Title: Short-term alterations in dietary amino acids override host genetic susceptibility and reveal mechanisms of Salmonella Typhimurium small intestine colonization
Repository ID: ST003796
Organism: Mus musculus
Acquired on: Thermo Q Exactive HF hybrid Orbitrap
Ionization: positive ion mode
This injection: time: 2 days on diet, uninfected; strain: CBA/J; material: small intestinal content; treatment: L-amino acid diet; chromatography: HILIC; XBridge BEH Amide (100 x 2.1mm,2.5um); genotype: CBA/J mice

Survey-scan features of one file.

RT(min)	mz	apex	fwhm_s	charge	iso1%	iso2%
6.43	367.1442	5.6e5	6	-	-	-
6.43	260.1603	3.0e5	8	-	-	-
6.43	158.0812	2.9e5	6	-	-	-
6.43	302.1109	2.8e5	4	1	16	-
6.44	699.2341	5.2e5	8	-	-	-
6.44	153.1583	8.1e5	2	-	-	-
6.44	519.1153	4.0e5	6	1	25	-
6.44	294.1423	3.5e5	7	-	-	-
6.44	328.1269	2.8e5	7	-	-	-
6.45	368.1530	2.1e6	13	-	-	-
6.45	282.1422	5.7e5	6	1	14	-
6.45	328.1500	3.3e5	7	-	-	-
6.46	677.2522	9.0e5	9	1	34	10
6.46	716.2631	3.0e5	8	1	40	-
6.46	349.1391	5.7e5	12	-	-	-
6.46	352.1257	4.5e5	10	-	-	-
6.46	312.1527	4.0e5	6	-	-	-
6.47	293.1705	3.2e5	12	-	-	-
6.47	153.1584	2.6e6	2	-	-	-
6.48	348.1051	7.9e5	8	-	-	-
6.48	187.1076	3.4e5	2	-	-	-
6.48	383.1156	3.3e5	4	-	-	-
6.48	326.1232	4.7e5	17	-	-	-
6.48	82.0335	3.4e5	18	-	-	-
6.49	366.0947	1.2e6	9	-	-	-
6.49	339.1636	5.9e5	5	1	14	-
6.49	372.1762	4.0e5	12	-	-	-
6.49	592.3062	2.9e5	6	-	-	-
6.49	347.0946	3.1e5	9	-	-	-
6.50	92.0372	5.6e5	14	-	-	-
6.50	381.0501	6.3e5	17	-	-	-
6.50	321.1443	5.6e5	9	-	-	-
6.50	342.1293	3.3e5	18	-	-	-
6.51	268.1266	7.9e5	6	1	13	-
6.52	118.0861	9.7e5	4	-	-	-
6.52	246.1447	4.0e5	6	-	-	-
6.52	328.1504	3.1e5	6	-	-	-
6.52	442.1693	3.1e5	4	1	24	-
6.52	294.1441	3.6e5	6	-	-	-
6.52	328.1283	3.2e5	8	-	-	-
6.53	301.1503	7.4e5	8	1	15	-
6.53	644.2714	3.3e5	15	1	24	-
6.54	147.1207	3.8e5	5	1	10	-
6.56	171.1689	1.7e6	8	-	-	-
6.56	494.8113	5.6e5	2	1	12	-
6.57	118.0861	9.8e5	4	-	-	-
6.58	794.2588	5.9e5	5	1	38	9
6.58	353.1791	4.5e5	7	1	18	-
6.58	118.0861	8.7e5	1	-	-	-
6.58	665.2499	4.1e5	12	-	-	-
6.58	452.2475	3.9e5	6	1	22	-
6.58	473.2799	3.2e5	5	-	-	-
6.59	118.0861	9.1e5	4	-	-	-
6.59	586.2592	3.3e5	5	1	30	-
6.60	294.1655	4.5e5	2	-	-	-
6.61	472.2763	1.3e6	6	-	-	-
6.61	294.1446	4.9e5	6	-	-	-
6.61	494.2582	3.4e6	5	1	22	-
6.61	643.2679	1.1e6	13	-	-	-
6.62	302.1708	3.0e5	8	-	-	-
6.62	627.2701	3.2e5	6	-	-	-
6.63	219.1339	1.1e6	7	-	-	-
6.63	241.1157	8.9e5	5	1	11	-
6.63	379.1948	3.4e5	7	1	24	-
6.63	253.1181	3.3e5	7	1	13	-
6.64	324.1529	4.1e5	6	1	14	-
6.64	314.1206	5.3e5	11	-	-	-
6.65	609.3214	1.2e6	6	1	29	7
6.65	258.1335	7.2e5	8	1	15	-
6.65	884.4377	6.8e5	4	2	99	-
6.65	116.0705	5.3e5	9	-	-	-
6.66	230.1386	7.9e5	9	1	13	-
6.66	73.5370	7.1e5	19	-	-	-
6.66	587.3396	6.7e5	5	1	34	9
6.66	468.2427	3.5e5	5	1	23	-
6.66	373.2807	3.3e5	4	-	-	-
6.66	73.5377	3.2e5	20	-	-	-
6.66	292.1388	4.3e5	22	1	13	-
6.67	332.1102	1.1e6	13	1	15	-
6.67	383.1156	3.4e5	4	-	-	-
6.67	347.0659	4.7e5	18	-	-	-
6.67	187.1077	1.8e6	5	-	-	-
6.68	383.1446	4.5e5	11	-	-	-
6.68	310.1758	7.8e5	8	-	-	-
6.68	257.1494	6.4e5	6	-	-	-
6.68	338.1918	5.4e5	14	1	17	-
6.68	295.1526	3.1e5	3	-	-	-
6.69	248.1491	6.6e5	19	1	18	-
6.69	141.0658	6.2e5	3	-	-	-
6.69	214.1267	5.6e5	12	-	-	-
6.69	318.1407	4.1e5	9	1	20	-
6.69	118.0861	9.4e5	4	-	-	-
6.69	349.1503	3.3e5	5	1	27	-
6.70	610.2873	5.7e5	12	-	-	-
6.70	724.3507	4.2e5	5	-	-	-
6.70	371.1324	3.3e5	4	1	17	-
6.70	187.1078	2.5e6	2	-	-	-
6.70	160.1081	2.9e5	6	-	-	-
6.71	586.2537	2.8e5	5	-	-	-
6.71	609.2838	2.1e6	12	-	-	-
6.71	207.1240	5.0e5	5	-	-	-
6.71	197.0897	3.8e5	6	-	-	-
6.72	187.1077	3.3e6	1	-	-	-
6.72	141.0658	9.1e5	2	1	8	-
6.73	334.1394	8.3e5	5	1	21	-
6.74	175.1077	9.7e5	6	-	-	-
6.74	403.2184	3.1e5	5	-	-	-
6.74	302.1207	6.1e5	6	1	14	-
6.74	230.0957	4.8e5	5	-	-	-
6.75	551.2821	6.5e5	5	1	27	4
6.75	148.0426	5.9e5	1	-	-	-
6.75	631.2656	4.3e5	13	-	-	-
6.75	425.1915	4.8e5	5	1	23	-
6.76	753.3357	5.3e5	4	1	39	-
6.76	102.1278	4.3e5	28	-	-	-
6.76	338.1182	5.7e5	17	1	17	-
6.77	118.0861	9.2e5	6	-	-	-
6.77	277.0892	3.6e5	5	-	-	-
6.78	731.3539	2.3e6	5	1	39	7
6.78	201.9838	1.5e6	1	-	-	-
6.78	334.0928	5.9e5	7	-	-	-
6.78	205.0819	4.7e5	4	1	9	-
6.78	283.1261	4.1e5	3	1	15	-
6.78	506.2707	3.2e5	10	1	25	-
6.79	290.1708	3.4e5	6	-	-	-
6.80	294.1465	6.8e5	2	1	25	-
6.80	127.0501	5.2e5	8	-	-	-
6.80	262.1477	7.1e5	8	1	9	-
6.80	343.1974	3.0e5	10	1	18	-
6.81	148.0426	1.5e6	5	-	-	-
6.81	102.1278	4.6e5	8	-	-	-
6.81	517.1130	4.6e5	4	1	17	-
6.82	294.1637	4.7e5	9	-	-	-
6.83	120.0113	7.1e5	2	-	-	-
6.83	294.1641	4.4e5	7	-	-	-
6.84	171.1689	5.6e5	5	-	-	-
6.85	219.0104	1.4e6	6	1	4	10
6.85	223.9657	3.7e5	8	-	-	-
6.85	826.8947	2.7e5	4	1	29	36
6.85	203.9796	1.4e6	6	1	5	2
6.85	323.0033	5.7e5	5	-	-	-
6.85	92.0372	5.1e5	29	-	-	-
6.86	620.9630	5.5e5	4	1	11	25
6.86	118.0861	9.5e5	9	-	-	-
6.86	120.0113	9.2e5	4	-	-	-
6.86	202.9871	4.9e5	5	-	-	-
6.86	625.9184	4.7e5	4	1	14	28
6.86	319.1397	2.9e5	5	1	18	-
6.87	144.0090	2.8e5	8	-	-	-
6.88	212.1029	3.2e5	5	1	10	-
6.88	122.0269	3.2e5	8	-	-	-
6.89	616.8186	1.1e6	5	2	63	-
6.89	276.0900	3.8e5	9	-	-	-
6.89	529.2615	2.7e5	6	-	-	-
6.90	494.8114	5.5e5	1	-	-	-
6.90	430.2294	3.4e5	5	1	22	-
6.91	260.1604	2.8e5	5	-	-	-
6.92	294.1648	2.8e5	4	-	-	-
6.92	240.0358	9.1e5	5	-	-	-
6.92	192.0325	3.4e5	5	-	-	-
6.92	146.0812	2.9e5	5	-	-	-
6.93	102.1278	4.3e5	3	-	-	-
6.93	318.1657	3.0e5	11	-	-	-
6.93	342.1294	2.8e6	5	1	16	-
6.93	247.1288	1.1e6	11	-	-	-
6.93	116.0705	5.1e5	18	-	-	-
6.93	276.1551	3.9e5	6	1	14	-
6.94	279.1549	1.4e6	9	-	-	-
6.94	687.3818	3.4e5	3	-	-	-
6.95	364.1111	3.7e5	5	-	-	-
6.95	281.1131	2.9e5	5	1	17	-
6.95	316.1365	2.9e6	5	1	14	1
6.95	322.2123	3.9e5	4	1	16	-
6.96	317.1105	3.8e5	4	1	16	-
6.96	277.0893	7.8e5	3	1	11	-
6.96	229.1182	6.5e5	4	1	10	-
6.96	246.1447	3.3e6	4	1	12	-
6.96	350.1207	1.0e6	5	1	19	-
6.96	301.1504	6.6e5	4	1	17	-
6.97	228.1342	3.7e5	3	-	-	-
6.97	334.0927	1.9e6	5	1	13	5
6.97	268.1266	1.0e6	3	1	12	-
6.97	609.3713	3.9e5	4	1	28	-
6.99	377.2138	3.6e5	3	1	17	-
7.01	154.0586	1.4e6	1	-	-	-
7.01	133.0737	1.2e6	2	-	-	-
7.01	136.0481	7.6e5	2	-	-	-
7.02	253.1657	1.9e6	9	1	14	-
7.02	114.0661	4.8e5	2	-	-	-
7.02	133.0737	1.4e6	1	-	-	-
7.02	136.0481	9.9e5	3	-	-	-
7.03	292.2016	2.4e6	7	1	16	-
7.03	217.1295	1.6e6	5	1	10	20
7.03	134.0809	8.6e5	6	1	5	-
7.03	126.1025	6.6e5	6	1	9	-
7.03	102.1278	4.6e5	5	-	-	-
7.03	423.2709	4.8e5	2	1	25	-
7.04	114.0661	6.9e5	3	1	5	-
7.04	264.1433	2.9e5	5	-	-	-
7.04	133.0737	1.8e6	3	1	5	-
7.04	494.8112	4.7e5	1	-	-	-
7.04	131.6931	3.1e5	7	-	-	-
7.04	132.4619	2.9e5	7	-	-	-
7.05	285.1279	5.6e5	4	-	-	-
7.06	154.0587	1.7e6	3	-	-	-
7.07	136.0481	8.2e5	2	-	-	-
7.07	205.1183	4.6e5	6	1	10	-
7.08	232.1291	9.9e5	2	-	-	-
7.08	217.1295	9.2e5	2	-	-	-
7.08	198.1237	7.3e5	5	-	-	-
7.08	443.1802	7.2e5	8	-	-	-
7.08	433.1901	4.6e5	4	1	18	-
7.09	411.2082	1.3e6	5	1	19	-
7.09	245.0743	5.8e5	6	-	-	-
7.10	261.1556	5.3e5	6	1	12	-
7.10	769.4448	3.9e5	5	-	-	-
7.10	387.2710	2.7e5	4	1	23	-
7.10	318.1658	2.9e5	5	-	-	-
7.11	409.1926	3.7e5	3	-	-	-
7.11	232.1291	1.3e6	4	1	9	18
7.11	118.0861	9.6e5	3	-	-	-
7.11	791.4268	4.8e5	4	1	44	12
7.12	254.1110	9.2e5	4	1	11	-
7.12	534.8057	8.2e5	4	2	59	-
7.12	215.1026	5.5e5	5	1	12	-
7.12	350.1208	9.2e5	14	-	-	-
7.13	515.2823	3.6e5	5	-	-	-
7.13	316.1365	6.9e5	8	1	18	-
7.13	91.0586	6.0e5	5	1	14	-
7.13	335.0962	5.2e5	12	1	14	-
7.13	276.1554	6.4e5	4	1	15	-
7.13	279.1549	6.1e5	6	-	-	-
7.13	550.2505	4.8e5	4	1	26	-
7.13	298.1372	4.5e5	4	-	-	-
7.13	299.1349	3.6e5	5	1	19	20
7.13	189.0870	2.9e5	5	-	-	-
7.14	294.1004	2.4e6	13	-	-	-
7.14	704.3819	5.9e5	4	-	-	-
7.14	102.1278	5.0e5	17	-	-	-
7.14	537.2641	3.5e5	4	1	23	-
7.14	280.1296	6.3e5	6	1	5	-
7.14	280.1465	4.4e5	5	-	-	-
7.14	187.1077	4.0e5	10	1	14	-
7.14	276.0899	3.2e5	10	1	17	-
7.15	318.0948	5.2e5	25	-	-	-
7.15	467.2498	3.5e5	4	1	27	-
7.15	726.3638	5.4e5	4	1	35	-
7.16	295.1038	3.2e5	11	-	-	-
7.17	263.1318	2.3e6	5	-	-	-
7.17	342.1559	6.8e5	4	-	-	-
7.17	324.1764	5.5e5	26	-	-	-
7.17	327.1549	3.2e5	31	1	24	-
7.18	212.1030	4.3e5	5	-	-	-
7.18	613.2247	3.3e5	13	-	-	-
7.18	259.0053	2.7e5	5	-	-	-
7.19	92.0372	4.5e5	26	-	-	-
7.19	531.2773	2.8e5	3	-	-	-
7.20	680.3587	4.2e5	4	-	-	-
7.21	658.4244	1.4e6	5	-	-	-
7.21	303.1450	7.2e5	5	-	-	-
7.21	658.3769	5.4e5	5	1	29	-
7.21	198.0874	3.3e6	5	1	9	1
7.22	90.0553	1.6e6	2	-	-	-
7.23	659.4280	4.9e5	4	-	-	-
7.24	534.2769	3.2e5	4	1	26	-
7.26	288.1550	2.9e5	12	-	-	-
7.27	884.9356	4.0e5	5	1	62	-
7.27	203.1139	6.5e5	6	1	11	-
7.27	189.1234	3.1e5	11	-	-	-
7.28	173.0921	1.1e6	2	-	-	-
7.28	366.1158	4.6e5	27	-	-	-
7.28	603.2347	4.5e5	13	1	25	-
7.29	885.4370	3.5e5	5	-	-	-
7.29	132.0768	1.0e6	2	-	-	-
7.30	333.0502	4.8e5	22	-	-	-
7.30	494.8115	3.5e5	2	-	-	-
7.31	173.0922	1.1e6	4	-	-	-
7.31	188.0918	3.4e5	5	1	12	-
7.31	217.1183	9.9e5	6	1	12	-
7.31	401.2869	9.6e5	5	1	19	-
7.31	118.0861	9.3e5	5	-	-	-
7.31	245.1132	3.9e5	5	-	-	-
7.32	518.7968	3.0e5	5	-	-	-
7.32	587.8283	5.6e5	5	-	-	-
7.32	278.1127	3.8e5	14	-	-	-
7.32	280.1507	2.9e5	2	-	-	-
7.33	129.1022	2.9e5	6	-	-	-
7.34	216.1231	1.0e6	25	-	-	-
7.34	244.1179	9.5e5	25	-	-	-
7.34	70.0332	6.9e5	20	-	-	-
7.34	518.2952	6.1e5	5	1	17	-
7.34	588.3300	3.8e5	5	-	-	-
7.34	753.4138	3.4e5	6	-	-	-
7.35	234.1336	7.7e5	24	1	12	-
7.35	278.1322	3.7e5	4	-	-	-
7.36	120.0655	6.1e5	1	-	-	-
7.36	269.1107	3.6e5	5	-	-	-
7.37	161.0921	4.6e5	5	-	-	-
7.37	447.1583	2.8e5	6	-	-	-
7.38	347.1922	4.2e5	5	1	23	-
7.38	448.1423	4.2e5	15	-	-	-
7.39	120.0655	3.3e6	2	-	-	-
7.40	369.1743	3.0e5	3	-	-	-
7.40	199.1302	2.9e5	4	-	-	-
7.40	277.1395	4.4e5	18	1	20	-
7.41	233.1132	6.1e5	5	-	-	-
7.41	262.1393	3.2e5	3	-	-	-
7.41	282.1426	1.3e6	25	-	-	-
7.41	264.1324	3.3e5	20	1	17	-
7.42	280.1474	5.7e5	8	-	-	-
7.42	279.1204	3.0e5	5	-	-	-
7.42	74.0600	9.0e5	6	-	-	-
7.42	278.1320	5.8e5	5	-	-	-
7.42	270.1640	5.7e5	5	-	-	-
7.42	536.3189	3.8e5	5	-	-	-
7.43	581.2528	1.9e6	22	-	-	-
7.44	344.1338	1.4e6	30	1	20	-
7.44	102.0550	9.0e5	6	1	8	-
7.44	280.1508	2.8e5	8	-	-	-
7.44	292.2018	7.1e5	5	1	19	-
7.44	70.0338	6.2e5	22	-	-	-
7.45	278.1142	7.6e5	7	-	-	-
7.45	279.1009	5.9e5	4	-	-	-
7.45	582.2562	5.2e5	20	-	-	-
7.46	373.2807	2.4e6	5	-	-	-
7.46	175.0714	2.8e5	5	-	-	-
7.46	148.0427	5.9e5	5	1	10	-
7.46	587.8323	3.3e5	4	2	71	-
7.47	281.1355	3.4e5	4	-	-	-
7.47	280.1480	5.4e5	6	-	-	-
7.47	374.2840	5.0e5	5	-	-	-
7.48	118.0861	9.3e5	7	-	-	-
7.49	562.2254	3.5e5	4	-	-	-
7.49	214.1074	2.8e5	18	-	-	-
7.50	266.1599	4.9e5	7	1	17	-
7.51	232.1180	1.6e6	10	-	-	-
7.51	279.1204	2.9e5	3	-	-	-
7.52	128.0705	3.1e5	25	-	-	-
7.52	76.0394	1.5e6	3	-	-	-
7.52	278.1324	8.5e5	8	-	-	-
7.52	710.3720	4.5e5	4	2	78	-
7.52	279.1200	3.4e5	6	-	-	-
7.53	494.8114	3.0e5	3	-	-	-
7.54	242.1022	6.1e5	32	1	16	-
7.55	76.0394	1.1e6	2	1	3	-
7.55	278.1140	8.8e5	4	-	-	-
7.55	375.1872	4.0e5	4	-	-	-
7.55	278.1304	8.3e5	2	-	-	-
7.56	401.2869	2.8e6	5	1	19	-
7.58	278.1141	7.9e5	5	-	-	-
7.58	347.1922	4.0e5	4	-	-	-
7.58	561.2512	4.3e5	4	-	-	-
7.59	311.1235	1.8e6	5	1	17	-
7.59	750.3774	5.5e5	5	2	77	-
7.59	228.0978	3.2e5	45	-	-	-
7.60	278.1318	7.7e5	3	-	-	-
7.61	659.3613	4.3e5	4	2	66	-
7.61	279.1204	2.9e5	9	-	-	-
7.61	348.1763	2.9e5	5	1	24	-
7.63	102.1278	5.0e5	18	-	-	-
7.63	269.1607	8.8e5	5	1	13	-
7.63	641.3325	3.2e5	5	-	-	-
7.63	219.1282	2.8e5	5	-	-	-
7.64	191.1026	6.4e5	4	1	9	-
7.65	278.1160	7.4e5	2	-	-	-
7.66	206.1023	2.8e5	5	-	-	-
7.66	301.1086	1.2e6	27	-	-	-
7.67	118.0862	9.4e5	24	-	-	-
7.67	453.2818	3.6e5	5	-	-	-
7.68	518.8056	4.5e5	5	2	58	-
7.69	559.3813	8.5e5	5	1	27	5
7.69	579.2265	4.7e5	12	-	-	-
7.69	545.2566	4.2e5	5	1	26	-
7.70	509.1477	2.7e5	6	1	22	-
7.70	374.1822	1.5e6	5	1	22	-
7.70	651.3078	3.6e5	6	-	-	-
7.71	279.1209	2.8e5	6	-	-	-
7.72	373.2808	1.9e6	5	1	20	3
7.72	629.3252	4.4e5	6	1	33	-
7.72	393.2495	4.1e5	5	-	-	-
7.72	258.1103	3.6e5	5	1	10	-
7.72	173.0922	3.3e5	4	-	-	-
7.73	247.1402	2.3e6	6	1	11	-
7.73	232.1180	2.2e6	21	-	-	-
7.73	359.2400	1.1e6	5	-	-	-
7.73	116.0705	5.1e5	26	-	-	-
7.73	367.1499	1.1e6	7	1	20	-
7.73	102.1278	4.9e5	9	-	-	-
7.73	230.1023	2.8e5	30	-	-	-
7.74	487.2333	6.5e5	6	1	19	-
7.74	494.8117	4.8e5	1	-	-	-
7.76	316.0792	5.3e5	27	1	17	-
7.76	599.2033	4.7e5	12	-	-	-
7.77	173.0922	3.9e5	7	-	-	-
7.77	322.1607	8.5e5	21	-	-	-
7.77	286.1508	5.5e5	5	-	-	-
7.78	147.0765	7.2e5	2	-	-	-
7.80	102.1278	4.7e5	7	-	-	-
7.80	130.0499	2.9e6	1	-	-	-
7.80	147.0764	3.4e6	1	-	-	-
